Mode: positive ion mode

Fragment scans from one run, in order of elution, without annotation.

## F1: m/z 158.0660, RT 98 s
strong (>30%): 130.0696
medium (5-30%): 77.0423 102.0512 103.0579 128.0554 131.0729
weak (<5%): 78.0441 79.0427 101.0427 115.0581 129.0511 129.0638

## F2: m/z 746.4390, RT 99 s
strong (>30%): 102.0593 115.0908 136.0792 226.1268
medium (5-30%): 70.0690 84.0488 86.1009 247.1181 250.1778 282.2893 389.1977 412.3134 620.3379 689.4669

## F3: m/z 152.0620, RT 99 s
strong (>30%): 110.0399 135.0377
medium (5-30%): 80.0312 82.0447 96.0507 107.0400 136.0362
weak (<5%): 71.9447 81.0154 102.0440 117.0562 126.0518 127.0683 136.0181

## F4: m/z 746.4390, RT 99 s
strong (>30%): 115.0903 136.0802 226.1252
medium (5-30%): 70.0694 84.0465 86.1015 102.0607 198.1318 247.1160 249.1679 282.2871 389.1919 620.3257 689.4506

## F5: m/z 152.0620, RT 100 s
strong (>30%): 110.0383 135.0351
medium (5-30%): 82.0477 93.0140 95.0504 98.9591 107.0430 126.0482 128.0648 137.8503
weak (<5%): 93.0455 98.9701 101.0458 137.0711

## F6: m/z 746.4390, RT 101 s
strong (>30%): 84.0477 115.0914 136.0795
medium (5-30%): 70.0689 86.1014 102.0617 137.0855 198.1303 202.0959 203.1058 249.1681 326.1581 606.3276 690.4670

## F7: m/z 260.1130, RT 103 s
strong (>30%): 115.0594 130.0702 143.0775 154.0700 217.0907 230.1047 232.1195
medium (5-30%): 107.0515 142.0680 182.0710 192.0759 215.0947 231.1129 233.1220

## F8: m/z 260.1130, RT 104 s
strong (>30%): 130.0697 143.0769 154.0706 230.1013 232.1178
medium (5-30%): 128.0528 142.0685 144.0795 155.0750 215.0929 216.0867 217.0944 231.1101 243.1100

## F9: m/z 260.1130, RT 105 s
strong (>30%): 130.0698 143.0775 154.0704 230.1023 232.1177
medium (5-30%): 103.0582 115.0592 142.0689 204.0910 215.0937 216.0907 217.0934 231.1086 241.1068

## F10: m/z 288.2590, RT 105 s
strong (>30%): 88.0808
medium (5-30%): 70.0691 74.0604 90.0409 91.0551 103.0624 105.0744 107.0498 117.0743 128.0519 131.0671 229.0763 242.2518 247.8898

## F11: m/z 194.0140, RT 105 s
strong (>30%): 107.0542 108.0053 136.0227 163.0916 165.0730 165.9839
medium (5-30%): 115.0594 135.0235 135.0498 138.9555 140.0527 160.0906 164.0925 167.0788

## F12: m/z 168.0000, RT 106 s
strong (>30%): 108.0079 109.0128 135.0198
medium (5-30%): 65.0394 77.0438 80.0556 89.0339 90.0309 104.0626 110.0218 121.0850 124.0261 136.0253 137.0031

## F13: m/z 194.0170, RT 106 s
strong (>30%): 108.0070 165.9825
medium (5-30%): 109.0152 115.0612 122.0106 135.0515 136.0285 138.9594 140.0542 162.0444 166.9837 167.0645 168.0685 194.0194

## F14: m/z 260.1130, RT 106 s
strong (>30%): 130.0703 143.0777 154.0703 230.1022 232.1188
medium (5-30%): 103.0593 115.0593 131.0740 142.0704 155.0716 216.0881 217.0961 231.1080 243.1086

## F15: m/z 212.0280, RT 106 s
strong (>30%): 135.0183 136.0262 167.9988
medium (5-30%): 92.0531 108.0066 109.0150 110.0214 122.0095 124.0264 140.0526 165.9829 169.0016 169.9956
weak (<5%): 194.0146

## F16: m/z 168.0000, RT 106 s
strong (>30%): 108.0065 135.0169 136.0259
medium (5-30%): 65.0411 72.0503 77.0406 80.0529 92.0534 109.0160 115.0570 124.0276 137.0291 150.0509 168.0000

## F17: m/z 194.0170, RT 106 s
strong (>30%): 108.0076 115.0587 122.0117 165.9832
medium (5-30%): 109.0103 121.0810 135.0153 135.0483 136.0235 138.9720 139.0621 140.0558 170.0603 194.0170

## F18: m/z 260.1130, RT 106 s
strong (>30%): 130.0691 143.0773 154.0694 230.1036 232.1202
medium (5-30%): 115.0576 127.0599 142.0712 155.0730 215.0930 217.0949 231.1090 233.1226 241.0937

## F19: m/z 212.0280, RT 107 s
strong (>30%): 135.0188 136.0250 167.9991
medium (5-30%): 92.0532 108.0054 109.0150 110.0191 124.0256 165.9827
weak (<5%): 122.0105 140.0544 169.0037 169.9958 194.0165

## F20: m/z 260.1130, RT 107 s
strong (>30%): 130.0701 143.0780 154.0710 230.1033 232.1197
medium (5-30%): 115.0589 117.0612 127.0593 131.0744 142.0704 216.0904 217.0935 231.1104 243.1138

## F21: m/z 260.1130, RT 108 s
strong (>30%): 130.0693 143.0780 154.0708 230.1041 232.1168
medium (5-30%): 91.0572 115.0598 127.0582 144.0818 215.0892 216.0882 217.0941 231.1108 260.1141

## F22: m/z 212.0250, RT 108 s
strong (>30%): 135.0181 136.0271 167.9985
medium (5-30%): 92.0542 108.0062 109.0142 110.0231 122.0122 124.0258 137.0146 140.0558 165.9817 169.0004 194.0158

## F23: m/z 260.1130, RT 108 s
strong (>30%): 130.0700 143.0774 144.0806 154.0698 230.1044 231.1144 232.1172
medium (5-30%): 103.0593 115.0576 117.0612 127.0552 217.0956 229.0962 243.1216

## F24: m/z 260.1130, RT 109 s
strong (>30%): 130.0696 143.0785 230.1022 232.1163
medium (5-30%): 117.0626 142.0721 154.0738 201.1139 215.0959 228.0935 229.0941 231.1112 234.0927 243.1183

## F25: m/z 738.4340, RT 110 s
strong (>30%): 70.0683 115.0899 124.1153 136.0810 226.1271 249.1719
medium (5-30%): 84.0464 86.0995 102.0595 169.1448 232.1490 326.1701 389.1898 652.3249

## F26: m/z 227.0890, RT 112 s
strong (>30%): 127.0571 128.0559 140.0556 154.0700 157.0804 164.0568 181.0833
medium (5-30%): 141.0721 155.0669 155.0767 167.0626 168.0785 182.0670 209.0840

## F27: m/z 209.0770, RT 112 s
strong (>30%): 89.0400 115.0578 127.0569 128.0551 140.0522 143.0620 154.0706 168.0715 181.0803
medium (5-30%): 76.0282 116.0588 117.0611 155.0712 164.0575

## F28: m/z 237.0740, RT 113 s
strong (>30%): 121.0794 206.0785
medium (5-30%): 117.0668 122.0847 128.0603 130.0687 135.0978 136.1004 149.9187 179.0615 195.0955 200.9109 218.9280 225.0407

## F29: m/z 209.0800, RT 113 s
strong (>30%): 115.0595 117.0604 127.0559 140.0546 143.0678 169.0813 183.0979
medium (5-30%): 89.0421 107.0520 116.0544 128.0529 142.0704 154.0750 168.0734

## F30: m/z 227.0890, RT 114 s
strong (>30%): 86.1003 127.0620 128.0610 129.0724 130.0660 154.0700 155.0721 181.0837
medium (5-30%): 155.0574 156.0706 167.0698 167.0905 181.0726 182.0991

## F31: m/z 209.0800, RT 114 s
strong (>30%): 115.0588 116.0563 117.0623 142.0676 143.0661 154.0668 168.0726 169.0801 183.0964
medium (5-30%): 89.0409 128.0569 140.0549 141.0628 155.0653

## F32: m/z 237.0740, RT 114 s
strong (>30%): 121.0831 179.0650
medium (5-30%): 91.0607 94.0697 95.0673 108.0767 135.0931 150.9195 153.9527 165.0730 206.0756 218.9196 220.9197 225.0420

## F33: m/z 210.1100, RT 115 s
strong (>30%): 115.0572 117.0615 140.0534 142.0650 143.0646 168.0728 210.1091
medium (5-30%): 89.0442 116.0529 155.0688 167.0653 169.0803 182.0863 183.0989

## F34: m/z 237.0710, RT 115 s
strong (>30%): 121.0830
medium (5-30%): 91.0812 94.0701 104.9588 117.0600 120.0737 128.0609 130.0736 132.9090 150.9205 185.9257 194.1225 200.9159 218.9189

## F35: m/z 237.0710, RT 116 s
strong (>30%): 121.0815 218.9297
medium (5-30%): 81.0479 94.0691 120.9592 130.0704 132.9123 154.0720 166.0825 179.0626 195.0887 200.9148 206.0773 219.9183

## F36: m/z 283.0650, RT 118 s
strong (>30%): 170.1598 198.9359
medium (5-30%): 71.0891 91.0575 115.0623 126.0497 141.0710 154.0465 183.0508 184.0567 198.1558 226.9477 240.0488 243.0596

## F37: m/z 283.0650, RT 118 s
strong (>30%): 170.1595
medium (5-30%): 71.0896 83.0548 88.1181 100.0800 110.0680 115.0588 141.0783 155.0531 171.1644 180.9243 198.9378 200.9327 240.0499

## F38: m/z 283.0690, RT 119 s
strong (>30%): 170.1598
medium (5-30%): 71.0884 88.1157 100.0797 128.0678 141.0755 152.1443 154.0451 169.0696 171.1616 197.0652 198.9396
weak (<5%): 135.0997 184.0449

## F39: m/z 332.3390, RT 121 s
strong (>30%): 91.0586 278.8941
medium (5-30%): 92.0628 198.9272 240.2732 241.2888 279.8987
weak (<5%): 135.0324 154.9139 177.1624 211.8807 245.8964 258.9063 280.8844

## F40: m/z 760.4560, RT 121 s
strong (>30%): 84.0501 115.0924 136.0818 226.1248 249.1667
medium (5-30%): 119.0555 130.0476 135.0889 169.1337 173.1044 198.1283 246.1300 247.1165 619.4557

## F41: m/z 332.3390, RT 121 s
strong (>30%): 91.0580
medium (5-30%): 92.0597 198.9281 240.2758 278.8932
weak (<5%): 58.0706 170.9256 176.0809 220.1141 240.8960 241.2914 279.8894 279.9059 281.9062

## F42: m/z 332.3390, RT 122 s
strong (>30%): 91.0576
medium (5-30%): 92.0615 198.9266 240.2746 278.8953
weak (<5%): 200.9233 240.8976 280.8913 332.3405

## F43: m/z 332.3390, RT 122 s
strong (>30%): 91.0582 278.8945
medium (5-30%): 198.9258 240.2784
weak (<5%): 91.0960 92.0590 104.0599 130.0730 212.8646 241.2686 276.9061 280.8833

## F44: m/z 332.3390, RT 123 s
strong (>30%): 91.0587 278.8924
medium (5-30%): 92.0631 198.9298 221.7732 240.2755 241.2804 279.8863 280.8855 332.3394
weak (<5%): 91.1286 159.1133 202.2097 276.8903

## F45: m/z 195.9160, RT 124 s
strong (>30%): 138.9564
medium (5-30%): 71.0741 77.0422 84.0509 91.0603 113.9661 115.0638 130.0698 135.0204 136.0727 140.0506 142.0647 154.0781 156.9660

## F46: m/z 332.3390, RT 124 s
strong (>30%): 91.0586 278.8926
medium (5-30%): 198.9229 236.2759 240.2789 279.8937
weak (<5%): 92.0612 151.9069 200.9130 241.2641 241.2783 258.8947 276.9115 332.3409

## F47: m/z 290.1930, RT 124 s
strong (>30%): 136.0661 248.1467
medium (5-30%): 135.0575 137.0738 148.0923 164.0865 176.0852 178.0676 205.0911 220.1487 249.1520
weak (<5%): 95.0644 204.0811 290.1960

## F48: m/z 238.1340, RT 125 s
strong (>30%): 138.0429 178.0760 206.1067 220.1215 238.1347
medium (5-30%): 100.0261 130.0720 161.0891 164.0601 180.0797 190.0746 204.0884 208.0887 223.1050

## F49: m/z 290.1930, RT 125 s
strong (>30%): 248.1465
medium (5-30%): 122.1027 136.0665 137.0735 148.0937 164.0862 176.0839 176.0952 178.0592 204.0830 249.1535
weak (<5%): 123.0819 137.0602 247.1509

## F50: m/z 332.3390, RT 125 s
strong (>30%): 91.0589 278.8933
medium (5-30%): 92.0599 99.0537 154.1178 165.9751 190.0796 198.9187 240.2742 279.8867 280.8927
weak (<5%): 216.8645 279.9099 283.3410

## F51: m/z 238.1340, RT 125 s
strong (>30%): 178.0748 204.0900 206.1061 238.1334
medium (5-30%): 100.0253 105.0725 140.0591 164.0567 176.1108 190.0743 194.1099 207.1134 208.0910 220.1183

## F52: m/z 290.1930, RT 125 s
strong (>30%): 136.0666 248.1479
medium (5-30%): 109.0822 116.0510 135.0609 137.0799 176.0869 177.0877 178.0662 204.0833 205.0856 220.1564 249.1469 290.1971

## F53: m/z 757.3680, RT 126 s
strong (>30%): 757.3790
medium (5-30%): 70.0681 135.0818 209.1217 209.1421 246.1504 290.1474 671.4186 699.3371
weak (<5%): 136.0692 186.1414 403.1701 599.2986 609.7716

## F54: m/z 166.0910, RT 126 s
strong (>30%): 77.0418 79.0590 91.0539 103.0587
medium (5-30%): 82.0152 83.9365 84.9659 89.0485 92.0547 93.0482 93.0780 120.0808 120.0922 163.0588

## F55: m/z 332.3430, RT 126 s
strong (>30%): 91.0586 278.8951
medium (5-30%): 92.0620 198.9286 229.8808 240.2749 258.9014 261.0898 280.8956 288.0866
weak (<5%): 214.0664 258.0914 259.0877 305.0962

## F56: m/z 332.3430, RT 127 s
strong (>30%): 91.0573 258.0870 259.0939 278.8936 287.0879
medium (5-30%): 92.0609 119.0380 229.0833 231.0959 232.0831 241.0901 260.0917 276.9110 279.8888

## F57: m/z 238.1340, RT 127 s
strong (>30%): 178.0751 204.0902 206.1064 238.1325
medium (5-30%): 138.0429 140.0560 146.1028 158.0982 164.0628 176.1109 190.0753 194.1061 208.0828 220.1246

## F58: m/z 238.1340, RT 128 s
strong (>30%): 100.0265 178.0716 204.0884 206.1056 238.1329
medium (5-30%): 91.0574 121.1035 149.0461 164.0570 176.1148 179.0806 190.0733 194.1075 220.1209

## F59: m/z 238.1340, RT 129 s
strong (>30%): 93.0735 121.1079 178.0779 180.0915 190.0791 194.1053 204.0897 238.1321
medium (5-30%): 80.0571 149.0468 164.0606 176.1082 179.0801 208.0916

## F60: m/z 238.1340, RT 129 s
strong (>30%): 176.1122 206.1112 238.1345
medium (5-30%): 100.0262 105.0742 115.0587 129.0699 137.0416 156.0793 161.0860 172.1185 190.1259 194.1111 208.0838

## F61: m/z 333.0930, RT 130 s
strong (>30%): 259.0942 287.0894
medium (5-30%): 204.0868 205.0747 214.0718 230.0915 231.0968 232.0834 241.0824 242.0892 258.0864 260.0976 278.8939 288.0950

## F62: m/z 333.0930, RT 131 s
strong (>30%): 259.0943 287.0895
medium (5-30%): 204.0876 214.0723 230.0925 231.0970 232.0830 241.0825 242.0889 258.0837 260.0916 269.0766 278.8941 288.0935

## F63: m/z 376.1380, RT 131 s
strong (>30%): 167.0656
medium (5-30%): 140.0544 168.0693 185.0778 195.0643 330.1326
weak (<5%): 169.0832 186.0823 194.0751 213.0711 312.1198

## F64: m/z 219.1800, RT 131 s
strong (>30%): 91.0608 105.0735 115.0605 117.0762 119.0917 133.1049 145.1060 161.0994 203.1479 204.1520
medium (5-30%): 121.1052 127.0583 130.0825 187.1162

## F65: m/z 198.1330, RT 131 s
strong (>30%): 91.0573
medium (5-30%): 92.0632 105.0721 138.9589 139.9483 140.9621 141.0685 155.0856 156.9696
weak (<5%): 83.0585 130.0872 131.0699 140.0665 168.0864

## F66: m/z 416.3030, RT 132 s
strong (>30%): 203.1494 219.1810
medium (5-30%): 204.1527 220.1845
weak (<5%): 91.0580 119.0898 121.1048 133.1061

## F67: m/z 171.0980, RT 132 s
strong (>30%): 103.0593 104.0529 116.0522 171.0984
medium (5-30%): 77.0431 89.0439 91.0587 115.0581 117.0693 128.0596 130.0699 143.0764 144.0827 169.0797

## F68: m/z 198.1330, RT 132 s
strong (>30%): 91.0590 138.9530
medium (5-30%): 55.9308 72.9904 115.0635 116.0603 121.0819 137.0390 144.0825
weak (<5%): 77.0430 156.0806 156.0911 170.0931 185.0807

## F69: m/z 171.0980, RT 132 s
strong (>30%): 77.0418 103.0578 104.0553 115.0583 171.0976
medium (5-30%): 89.0443 91.0590 101.0431 116.0553 117.0725 128.0507 143.0762 144.0897 169.0827

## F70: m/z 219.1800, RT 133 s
strong (>30%): 91.0567 105.0748 115.0585 117.0759 119.0906 121.1051 131.0909 133.1055 145.1042 161.1351 187.1190 203.1488
medium (5-30%): 103.0624 147.1232

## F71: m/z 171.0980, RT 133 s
strong (>30%): 77.0420 103.0578 104.0554 115.0584 171.0987
medium (5-30%): 91.0580 102.0516 116.0536 117.0576 128.0561 130.0686 143.0768 155.0646 169.0824

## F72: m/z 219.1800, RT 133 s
strong (>30%): 91.0580 93.0747 105.0741 115.0600 117.0727 119.0876 121.1051 129.0754 133.1078 145.1080 203.1507
medium (5-30%): 128.0670 131.0897 219.1773

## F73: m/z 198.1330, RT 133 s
strong (>30%): 91.0559 138.9567
medium (5-30%): 65.0442 72.9385 82.0696 120.9524 122.9547 130.0667 139.9559 153.0793 156.9705 183.1264
weak (<5%): 177.0820 181.0929

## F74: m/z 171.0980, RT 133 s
strong (>30%): 103.0590 104.0536 115.0568 171.0968
medium (5-30%): 77.0430 89.0397 91.0588 116.0553 117.0712 128.0548 130.0664 144.0838 156.0702 169.0862

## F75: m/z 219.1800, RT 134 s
strong (>30%): 105.0730 117.0761 121.0988 128.0626 133.1025 145.1068 203.1488
medium (5-30%): 115.0567 119.0889 120.9562 161.1386 170.1113 175.1158 187.1143

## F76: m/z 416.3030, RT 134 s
strong (>30%): 203.1490 219.1806
medium (5-30%): 220.1848
weak (<5%): 91.0582 121.1045 133.1071 204.1528

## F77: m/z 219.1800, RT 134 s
strong (>30%): 91.0577 105.0777 117.0733 119.0889 128.0640 133.1039 203.1508
medium (5-30%): 77.0435 116.0466 120.9581 121.1050 122.9469 149.1133 155.0910

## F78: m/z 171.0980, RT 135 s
strong (>30%): 77.0410 78.0441 91.0565 103.0580 104.0528 144.0860 171.0961
medium (5-30%): 102.0530 115.0604 116.0545 117.0761 128.0645 130.0665 155.0673

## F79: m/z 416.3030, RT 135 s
strong (>30%): 203.1495 219.1811
medium (5-30%): 220.1846
weak (<5%): 91.0583 133.1061 204.1528

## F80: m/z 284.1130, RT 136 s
strong (>30%): 140.0540 167.0656
medium (5-30%): 168.0689 185.0764
weak (<5%): 141.0567

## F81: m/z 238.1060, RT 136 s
strong (>30%): 140.0554 140.1594 167.0610
medium (5-30%): 81.0715 91.0619 103.0528 116.0502 139.9727 141.0598 152.0652 161.0392 169.0838 185.0889 195.0990

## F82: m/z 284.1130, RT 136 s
strong (>30%): 140.0540 167.0661
medium (5-30%): 168.0698 185.0775
weak (<5%): 141.0570

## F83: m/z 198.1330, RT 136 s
strong (>30%): 80.0534 91.0584 121.0792 127.0572 128.0654 129.0736 138.9526 143.0791 157.0848 183.0977 184.1040
medium (5-30%): 107.0647 167.0785 182.0885

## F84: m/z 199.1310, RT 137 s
strong (>30%): 91.0586 115.0575 121.0809 127.0574 128.0675 129.0723 138.9588 167.0749 183.0979
medium (5-30%): 78.9882 116.0627 118.0629 143.0803 184.1029

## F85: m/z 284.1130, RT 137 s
strong (>30%): 140.0545 167.0661
medium (5-30%): 168.0688 185.0773
weak (<5%): 141.0578

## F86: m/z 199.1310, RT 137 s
strong (>30%): 80.0543 91.0573 115.0578 121.0796 128.0657 129.0730 183.0998 199.1299
medium (5-30%): 108.0705 116.0569 127.0562 167.0785 184.1100 197.1129

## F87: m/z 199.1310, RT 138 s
strong (>30%): 91.0589 115.0572 121.0782 127.0569 128.0668 183.0964 199.1284
medium (5-30%): 80.0533 80.0806 106.0560 138.9590 143.0758 172.0719 184.1075

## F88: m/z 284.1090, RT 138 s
strong (>30%): 140.0548 167.0663
medium (5-30%): 141.0560 168.0693 185.0768
weak (<5%): 180.9235 186.0763 195.0624 198.9373

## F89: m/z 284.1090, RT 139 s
strong (>30%): 140.0539 167.0659
medium (5-30%): 141.0589 168.0706 185.0766 198.9390
weak (<5%): 195.0574

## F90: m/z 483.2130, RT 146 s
strong (>30%): 310.1047 311.1078 483.2085
medium (5-30%): 255.0966 281.1029 282.1066 283.1205 300.0928 338.1128 427.7824 429.7726
weak (<5%): 107.0496 192.1251 312.1140

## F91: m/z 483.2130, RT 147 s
strong (>30%): 310.1062 483.2071
medium (5-30%): 135.0832 192.1081 282.1092 311.1109 406.8105 439.8562
weak (<5%): 129.1106 258.0791 281.0866 312.1240 328.1297 447.7973
